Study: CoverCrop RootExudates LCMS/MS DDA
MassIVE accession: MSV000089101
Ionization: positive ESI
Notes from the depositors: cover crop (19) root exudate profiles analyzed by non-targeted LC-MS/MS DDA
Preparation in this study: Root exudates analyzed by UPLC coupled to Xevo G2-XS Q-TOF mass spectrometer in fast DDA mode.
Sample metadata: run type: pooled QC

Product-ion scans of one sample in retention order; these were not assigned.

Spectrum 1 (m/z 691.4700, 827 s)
{"ions": [[601.778, 100], [553.960, 91], [419.295, 72], [461.386, 59], [518.496, 58], [571.486, 58], [471.416, 48], [503.397, 44], [589.534, 44], [615.521, 44], [485.458, 41], [547.510, 41], [683.432, 41], [255.243, 39], [645.638, 39], [655.563, 39], [656.631, 38], [672.612, 38], [628.539, 36], [309.049, 34], [557.594, 34], [421.320, 33], [559.518, 33], [109.101, 31], [236.204, 31], [587.543, 30], [673.591, 30], [674.526, 30], [143.102, 28], [424.447, 28], [650.981, 28]]}

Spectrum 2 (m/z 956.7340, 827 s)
{"ions": [[956.732, 100], [227.206, 19], [317.113, 19], [555.855, 15], [897.703, 13], [915.987, 11], [716.550, 11], [412.266, 11], [363.251, 10], [710.522, 10], [739.364, 9], [814.528, 9], [942.007, 9], [255.222, 9], [191.176, 8], [227.212, 8], [635.488, 8], [939.688, 8], [954.384, 8]]}

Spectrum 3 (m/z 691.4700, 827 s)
{"ions": [[691.474, 100], [504.446, 7], [255.163, 6], [385.248, 5], [313.121, 4], [165.098, 4], [116.110, 3], [651.481, 3], [629.526, 3], [653.477, 3], [613.566, 3], [331.300, 3], [165.155, 3], [460.451, 3], [517.914, 3], [287.244, 2], [601.525, 2], [151.113, 2], [365.152, 2], [470.029, 2], [534.242, 2], [601.470, 2], [639.564, 2], [673.484, 2], [339.224, 2], [578.522, 2], [673.570, 2], [185.132, 2]]}

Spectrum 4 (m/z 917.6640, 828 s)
{"ions": [[917.652, 100], [507.393, 8], [716.604, 5], [787.523, 4], [657.549, 2], [788.666, 2], [377.277, 2], [902.538, 2], [251.094, 2], [675.609, 2], [793.910, 2], [811.380, 2], [347.177, 2], [594.921, 2], [645.385, 2], [427.861, 2], [601.527, 2], [183.054, 2], [280.192, 2], [311.225, 2], [830.528, 2]]}

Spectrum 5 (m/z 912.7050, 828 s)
{"ions": [[912.702, 100], [255.237, 15], [227.205, 7], [255.224, 3], [256.227, 2], [256.249, 2], [867.732, 2], [615.428, 2], [123.106, 2], [359.288, 2], [835.504, 2], [405.401, 2], [438.813, 2], [613.413, 2], [684.595, 2], [157.114, 2], [227.197, 2], [263.276, 2], [579.413, 2], [587.731, 2], [601.266, 2], [689.358, 2], [850.665, 2], [241.211, 2], [489.268, 2], [620.189, 2], [850.275, 2], [895.658, 2]]}

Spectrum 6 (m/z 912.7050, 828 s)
{"ions": [[912.699, 100], [227.202, 44], [255.226, 12], [859.603, 11], [610.945, 5], [643.429, 5], [657.531, 5], [703.631, 4], [450.372, 4], [256.230, 3], [533.541, 3], [748.830, 3], [335.173, 3], [493.450, 3], [866.592, 3]]}

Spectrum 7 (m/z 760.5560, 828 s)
{"ions": [[159.107, 100], [760.547, 41], [123.042, 40], [661.537, 32], [152.153, 31], [533.508, 28], [169.122, 25], [644.499, 24], [547.463, 23], [249.106, 19], [743.563, 18], [488.332, 17], [503.387, 17], [642.616, 17], [293.169, 16], [503.408, 16], [733.567, 16], [742.544, 16], [90.054, 16], [531.428, 16], [535.479, 15], [561.910, 15], [565.514, 15]]}

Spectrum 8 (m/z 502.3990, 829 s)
{"ions": [[135.088, 100], [295.168, 66], [296.173, 46], [295.187, 45], [83.084, 42], [97.104, 40], [149.130, 39], [95.084, 35], [277.168, 30], [329.290, 30], [484.365, 29], [165.041, 28], [393.369, 28], [261.226, 27], [278.165, 27], [492.998, 27], [466.399, 25], [167.047, 24], [296.184, 24], [360.144, 24], [429.265, 24], [281.051, 23], [332.188, 23]]}

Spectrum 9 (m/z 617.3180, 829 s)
{"ions": [[617.322, 100], [123.054, 19], [139.080, 12], [191.147, 11], [319.302, 9], [249.219, 9], [199.148, 7], [518.259, 7], [606.230, 7], [305.252, 7], [393.369, 7], [394.281, 6], [561.355, 6], [381.297, 6], [559.480, 6], [557.444, 6], [209.158, 5], [236.139, 5], [245.219, 5], [321.210, 5], [375.282, 5], [484.429, 5], [557.499, 5]]}

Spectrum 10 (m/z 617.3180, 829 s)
{"ions": [[59.065, 100], [137.099, 56], [500.242, 54], [389.383, 48], [320.164, 44], [571.502, 43], [600.463, 43], [503.438, 41], [607.071, 41], [599.492, 38], [559.222, 37], [179.074, 35], [362.102, 33], [470.343, 33], [545.457, 33], [123.077, 32], [495.406, 32], [599.529, 32], [123.084, 30], [245.170, 30], [557.488, 30], [406.210, 29], [518.241, 29], [555.507, 29], [556.472, 29], [557.505, 29], [615.652, 29]]}

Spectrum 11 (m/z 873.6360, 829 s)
{"ions": [[813.645, 100], [545.419, 40], [111.084, 39], [707.819, 36], [574.244, 35], [867.881, 33], [759.759, 31], [856.531, 29], [117.088, 25], [444.404, 23], [837.697, 23], [353.208, 22], [663.564, 22], [833.972, 21], [857.889, 20], [237.117, 19], [283.122, 19], [349.148, 19], [363.257, 19], [633.991, 19], [830.622, 19]]}

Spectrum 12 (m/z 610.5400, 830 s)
{"ions": [[59.050, 100], [110.111, 42], [133.094, 40], [113.137, 38], [226.194, 38], [284.307, 34], [549.530, 34], [529.526, 33], [306.140, 30], [169.188, 26], [355.124, 26], [355.065, 25], [468.303, 25], [527.439, 25], [570.283, 25], [577.511, 25]]}

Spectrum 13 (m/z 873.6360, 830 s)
{"ions": [[873.628, 100], [773.602, 2], [227.242, 2], [785.623, 2], [673.510, 2], [828.475, 2], [615.497, 2], [670.502, 2], [853.044, 2], [829.734, 1], [236.197, 1], [471.355, 1], [608.957, 1], [716.584, 1], [857.759, 1], [658.413, 1], [838.717, 1], [617.501, 1], [655.541, 1], [504.245, 1], [525.211, 1], [98.102, 1], [228.128, 1], [697.524, 1]]}

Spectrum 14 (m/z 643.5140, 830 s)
{"ions": [[643.510, 100], [481.420, 15], [165.126, 13], [225.072, 11], [193.088, 11], [443.417, 11], [459.285, 10], [315.315, 9], [193.198, 8], [626.593, 8], [427.274, 8], [503.522, 8], [383.327, 7], [581.461, 7], [131.071, 7], [233.193, 7], [585.480, 7], [115.074, 7], [597.479, 7], [625.474, 7], [225.152, 6], [123.079, 6], [133.081, 6], [139.078, 6], [152.118, 6], [300.285, 6], [383.137, 6], [389.216, 6], [399.275, 6], [439.332, 6], [503.413, 6], [96.926, 6], [259.102, 6], [460.284, 6], [500.460, 6], [556.503, 6]]}

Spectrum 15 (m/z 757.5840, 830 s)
{"ions": [[473.402, 100], [209.089, 86], [175.129, 83], [101.061, 79], [442.306, 71], [585.528, 71], [505.865, 69], [233.176, 64], [222.112, 62], [235.095, 57], [639.535, 57], [676.603, 57], [743.268, 57], [457.346, 55], [504.205, 52], [740.644, 52], [239.124, 50], [693.619, 50], [270.110, 48], [355.214, 48], [457.418, 48], [632.423, 48], [740.603, 48], [584.270, 45], [670.547, 45], [458.420, 43], [475.324, 43]]}

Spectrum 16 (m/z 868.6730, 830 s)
{"ions": [[868.681, 100], [227.202, 43], [255.234, 43], [531.396, 14], [271.240, 11], [669.483, 7], [223.207, 6], [124.084, 5], [725.597, 5], [369.371, 4], [631.595, 4], [852.657, 4], [123.122, 4], [655.520, 4], [367.291, 4], [181.122, 3], [237.152, 3], [404.107, 3], [770.188, 3], [303.321, 3], [437.346, 3], [599.662, 3], [179.155, 3], [228.209, 3], [339.324, 3], [597.392, 3]]}

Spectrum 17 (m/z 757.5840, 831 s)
{"ions": [[757.587, 100], [125.102, 18], [157.122, 12], [432.432, 8], [518.464, 7], [722.454, 7], [433.343, 7], [531.491, 7], [323.217, 6], [354.185, 6], [377.310, 6], [389.292, 6], [658.525, 6], [95.084, 6], [179.106, 6], [387.246, 6], [703.568, 6], [740.664, 6], [496.469, 5], [695.560, 5], [403.353, 5], [415.024, 5], [515.454, 5], [586.534, 5], [700.542, 5], [722.594, 5], [739.596, 5]]}

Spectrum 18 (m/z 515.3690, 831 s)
{"ions": [[177.173, 100], [476.257, 86], [171.136, 66], [175.148, 66], [362.208, 57], [128.103, 55], [137.100, 48], [441.349, 48], [513.860, 45], [177.122, 43], [497.455, 43], [474.427, 41], [371.228, 38], [334.261, 36], [458.441, 36], [273.186, 35], [395.185, 35], [123.081, 31], [290.128, 31], [328.200, 31], [483.226, 31]]}

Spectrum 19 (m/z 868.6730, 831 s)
{"ions": [[868.665, 100], [227.202, 74], [255.230, 61], [256.232, 13], [359.271, 12], [99.053, 12], [583.450, 10], [768.560, 9], [815.666, 9], [438.307, 9], [864.145, 8], [312.264, 8], [484.325, 7], [298.277, 7], [631.517, 7], [805.696, 7], [359.285, 6], [454.303, 6], [658.437, 6], [260.138, 5], [384.228, 5], [515.402, 5], [526.456, 5], [131.070, 5], [175.131, 5], [621.331, 5], [631.542, 5], [299.259, 5], [603.535, 5], [764.600, 5], [95.082, 4], [116.049, 4], [123.078, 4]]}

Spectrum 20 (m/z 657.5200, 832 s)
{"ions": [[133.096, 100], [238.235, 87], [639.479, 75], [459.276, 72], [583.500, 52], [370.258, 45], [640.546, 45], [641.576, 43], [630.451, 40], [191.188, 37], [465.349, 37], [470.408, 37], [133.086, 35], [275.152, 35], [488.419, 35], [163.143, 32], [218.191, 32], [327.310, 32], [569.532, 32], [89.056, 30], [640.585, 30]]}

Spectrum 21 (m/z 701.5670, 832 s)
{"ions": [[701.569, 100], [177.117, 10], [503.311, 10], [234.106, 9], [133.091, 8], [484.302, 8], [612.488, 7], [208.042, 7], [489.398, 7], [376.296, 6], [406.349, 6], [587.492, 6], [444.189, 5], [119.089, 5], [224.078, 5], [627.536, 5], [683.520, 5], [355.071, 4], [446.306, 4], [532.443, 4], [372.125, 4], [531.458, 4], [487.416, 4], [59.049, 4], [619.965, 4], [656.382, 4], [665.598, 4]]}

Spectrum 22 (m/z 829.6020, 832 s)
{"ions": [[829.607, 100], [261.145, 7], [248.189, 5], [262.189, 4], [659.532, 4], [213.171, 4], [427.396, 3], [669.592, 3], [699.565, 3], [800.964, 3], [559.495, 3], [393.193, 3], [55.055, 3], [185.084, 3], [100.075, 2], [814.654, 2], [532.410, 2], [656.473, 2], [257.161, 2], [389.241, 2], [534.967, 2], [642.603, 2], [729.814, 2], [812.690, 2], [123.040, 2], [299.234, 2], [490.345, 2], [197.151, 2], [781.518, 2], [497.369, 2], [650.573, 2], [678.739, 2], [697.545, 2], [729.375, 2]]}

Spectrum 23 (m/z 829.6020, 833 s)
{"ions": [[829.602, 100], [812.679, 3], [59.051, 3], [410.005, 3], [291.208, 2], [303.217, 2], [309.170, 2], [331.272, 2], [443.018, 2], [512.719, 2], [739.622, 2], [616.319, 2], [405.302, 2], [613.478, 2], [641.461, 2], [769.526, 2], [432.320, 2], [629.518, 2], [648.711, 2], [657.429, 2], [291.218, 1], [402.311, 1], [201.158, 1], [573.326, 1], [729.574, 1], [757.603, 1], [810.660, 1]]}

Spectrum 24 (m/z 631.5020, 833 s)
{"ions": [[631.511, 100], [497.013, 79], [614.540, 74], [359.265, 48], [199.174, 47], [123.083, 43], [318.266, 42], [603.393, 39], [117.065, 31], [437.275, 31], [573.563, 31], [591.388, 29], [509.794, 26], [124.114, 24], [176.143, 24], [233.157, 24], [505.329, 24], [569.489, 24], [571.536, 24], [173.129, 23], [396.324, 23], [435.224, 23], [595.557, 23], [620.403, 23]]}

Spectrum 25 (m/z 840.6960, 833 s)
{"ions": [[83.087, 100], [133.065, 56], [803.579, 49], [496.349, 43], [741.876, 39], [297.215, 35], [649.596, 35], [475.466, 30], [297.204, 29], [353.214, 29], [593.671, 29], [263.245, 27], [358.080, 27], [143.117, 26], [185.077, 25], [473.368, 25], [489.478, 25], [660.204, 25], [724.218, 25], [492.434, 23], [549.468, 23], [686.664, 23], [196.112, 21], [431.337, 21], [489.389, 21], [546.462, 21]]}

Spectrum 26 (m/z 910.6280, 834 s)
{"ions": [[910.622, 100], [99.082, 25], [477.224, 20], [184.166, 17], [295.218, 14], [313.281, 14], [553.357, 14], [847.636, 14], [88.081, 12], [473.346, 12], [829.661, 11], [797.889, 10], [369.370, 10], [776.615, 10], [173.116, 9], [839.719, 9], [852.458, 9], [867.566, 8], [231.124, 8], [488.042, 8], [840.588, 8], [409.258, 8], [875.763, 8], [642.688, 7], [743.578, 7], [867.653, 7], [902.112, 7]]}

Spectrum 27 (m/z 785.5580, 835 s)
{"ions": [[785.563, 100], [187.143, 36], [424.402, 20], [612.410, 15], [108.095, 12], [95.090, 11], [701.430, 10], [704.970, 9], [127.071, 9], [722.629, 9], [187.076, 8], [433.774, 8], [163.153, 7], [478.403, 6], [557.525, 6], [564.377, 6], [722.592, 6], [779.295, 6], [109.099, 6], [125.129, 6], [337.163, 6], [545.371, 6], [105.073, 6], [319.219, 6], [383.213, 6], [655.561, 6], [664.511, 6]]}

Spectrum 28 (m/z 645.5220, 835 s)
{"ions": [[645.522, 100], [627.548, 48], [550.470, 32], [413.307, 29], [229.206, 23], [587.501, 23], [627.526, 23], [563.421, 21], [515.440, 20], [468.417, 19], [588.473, 18], [274.235, 18], [363.162, 18], [477.304, 17], [585.526, 16], [417.253, 15], [600.380, 15], [109.098, 14], [231.193, 13], [452.390, 13], [135.118, 13], [421.428, 13], [545.469, 13], [546.500, 13], [427.260, 12], [460.269, 12], [485.485, 12], [627.483, 12], [628.519, 12], [630.449, 12], [134.055, 11], [237.128, 11], [348.098, 11], [583.551, 11], [610.559, 11]]}

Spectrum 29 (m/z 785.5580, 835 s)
{"ions": [[785.558, 100], [426.140, 20], [296.204, 15], [615.521, 11], [704.954, 11], [546.208, 9], [442.298, 9], [71.051, 8], [417.336, 8], [594.091, 8], [452.119, 8], [663.448, 8], [236.178, 7], [532.187, 7], [616.483, 7], [175.128, 7], [588.459, 7], [711.579, 7], [284.274, 6], [505.338, 6], [555.509, 6], [589.524, 6], [645.710, 6], [97.067, 6], [201.085, 6], [604.518, 6], [685.593, 6]]}

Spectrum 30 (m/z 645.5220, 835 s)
{"ions": [[645.513, 100], [583.562, 45], [545.492, 26], [531.471, 26], [183.108, 19], [628.589, 19], [563.964, 18], [615.517, 17], [174.003, 17], [179.175, 17], [627.522, 17], [557.520, 16], [599.459, 16], [334.184, 15], [585.515, 15], [378.405, 15], [604.393, 14], [221.136, 14], [347.185, 14], [485.463, 14], [591.525, 14], [234.118, 12], [492.382, 12], [599.509, 12], [105.068, 11], [136.119, 11], [545.456, 11], [627.577, 11], [123.077, 11], [545.428, 11], [563.407, 11], [346.329, 10], [426.331, 10], [448.380, 10], [489.461, 10], [587.512, 10]]}

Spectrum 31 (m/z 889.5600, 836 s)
{"ions": [[889.554, 100], [137.138, 3], [545.356, 2], [587.513, 2], [625.959, 2], [747.574, 2], [113.059, 2], [692.621, 2], [151.077, 2], [197.151, 2], [237.110, 2], [625.556, 2], [491.409, 2], [693.594, 2], [773.623, 2], [853.611, 2], [873.538, 2], [874.626, 2], [263.734, 2], [716.473, 2], [640.492, 1], [652.495, 1], [719.602, 1], [827.559, 1]]}

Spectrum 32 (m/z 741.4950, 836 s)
{"ions": [[741.496, 100], [701.442, 18], [706.609, 15], [245.194, 10], [322.204, 10], [169.089, 9], [265.097, 9], [448.371, 9], [570.497, 9], [409.407, 9], [327.210, 8], [679.486, 8], [687.615, 8], [703.548, 8], [573.534, 8], [605.432, 8], [723.664, 8], [179.181, 7], [385.186, 7], [440.283, 7], [449.438, 7], [544.151, 7], [724.536, 7], [509.459, 7], [568.469, 7], [723.214, 7], [467.285, 7], [705.515, 7]]}

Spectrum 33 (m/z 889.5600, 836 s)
{"ions": [[889.554, 100], [167.079, 3], [314.289, 2], [731.848, 2], [277.150, 2], [531.343, 2], [809.578, 2], [678.530, 2], [591.470, 1], [838.543, 1], [233.229, 1], [634.526, 1], [738.616, 1], [775.472, 1], [195.063, 1], [529.444, 1], [739.265, 1], [786.632, 1], [799.552, 1], [363.879, 1], [542.678, 1], [617.562, 1], [777.648, 1], [209.079, 1], [761.542, 1], [290.265, 1], [369.371, 1], [475.455, 1], [845.675, 1]]}

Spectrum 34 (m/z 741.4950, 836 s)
{"ions": [[331.165, 100], [469.316, 53], [309.276, 33], [700.468, 29], [185.078, 28], [391.199, 28], [183.145, 27], [723.587, 27], [463.406, 26], [545.459, 26], [156.073, 25], [463.447, 25], [183.105, 24], [660.935, 24], [453.284, 23], [510.281, 23], [560.503, 23], [642.551, 23], [665.537, 23], [149.131, 22], [221.125, 22], [501.135, 22], [701.563, 22], [270.246, 20], [281.055, 20], [453.042, 20], [537.440, 20], [656.643, 20], [685.421, 20], [697.547, 20], [173.116, 19], [205.194, 19], [513.477, 19], [560.459, 19], [689.320, 19]]}

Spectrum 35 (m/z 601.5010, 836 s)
{"ions": [[416.260, 100], [133.093, 55], [179.079, 51], [363.186, 44], [333.242, 42], [500.488, 42], [335.183, 36], [379.271, 36], [403.355, 35], [321.237, 32], [487.412, 32], [427.973, 31], [223.169, 30], [313.287, 27], [419.086, 26], [221.138, 25], [289.288, 25], [509.320, 25], [165.089, 23], [239.148, 23], [317.165, 23], [343.335, 23], [365.378, 23], [509.350, 23], [538.409, 23], [561.380, 23]]}

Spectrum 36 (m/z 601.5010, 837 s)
{"ions": [[474.352, 100], [471.430, 86], [123.123, 56], [419.221, 51], [243.210, 44], [343.178, 44], [473.520, 44], [584.439, 44], [121.107, 42], [471.287, 41], [479.259, 41], [81.071, 39], [221.144, 39], [509.342, 39], [222.159, 36], [489.300, 36], [275.230, 34], [349.153, 34], [191.176, 32], [556.435, 32], [191.141, 31], [231.136, 31], [268.023, 31], [277.152, 31], [313.280, 31]]}

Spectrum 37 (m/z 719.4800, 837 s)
{"ions": [[611.583, 100], [190.128, 95], [495.379, 92], [397.318, 87], [648.475, 76], [480.174, 74], [281.215, 71], [311.327, 71], [657.592, 71], [600.503, 63], [675.571, 63], [677.574, 63], [633.500, 61], [233.181, 58], [466.306, 58], [475.413, 58], [618.434, 55], [641.565, 55], [354.215, 53], [207.129, 47], [263.195, 47], [419.219, 47], [531.431, 47], [581.517, 47], [589.600, 47], [604.347, 47], [649.148, 47], [649.408, 47], [657.655, 47], [659.549, 47]]}

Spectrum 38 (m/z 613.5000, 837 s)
{"ions": [[416.266, 100], [578.465, 83], [415.239, 71], [183.147, 63], [284.266, 63], [96.932, 60], [198.146, 60], [241.113, 60], [193.187, 57], [199.166, 57], [221.089, 57], [283.168, 57], [210.101, 54], [309.294, 54], [410.262, 54], [578.501, 51]]}

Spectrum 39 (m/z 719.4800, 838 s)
{"ions": [[163.110, 100], [657.561, 97], [377.194, 88], [659.598, 80], [676.546, 75], [677.447, 72], [473.435, 70], [431.368, 67], [631.599, 62], [396.225, 58], [557.527, 58], [634.499, 58], [660.564, 58], [666.614, 58], [461.399, 55], [636.195, 55], [345.174, 53], [460.392, 53], [659.903, 53], [462.424, 50], [610.474, 50], [619.525, 50], [346.281, 47], [390.268, 47], [611.498, 47], [697.417, 47], [137.058, 45], [701.615, 45]]}

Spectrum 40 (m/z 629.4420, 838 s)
{"ions": [[570.496, 100], [629.443, 95], [549.748, 80], [137.062, 67], [559.468, 67], [89.065, 63], [221.132, 52], [532.409, 45], [211.209, 43], [487.470, 43], [317.219, 42], [188.158, 38], [420.330, 38], [585.517, 38], [574.510, 37], [219.179, 35], [612.494, 35], [173.156, 33], [459.438, 33], [611.582, 33], [127.076, 30], [438.248, 30], [585.540, 30]]}
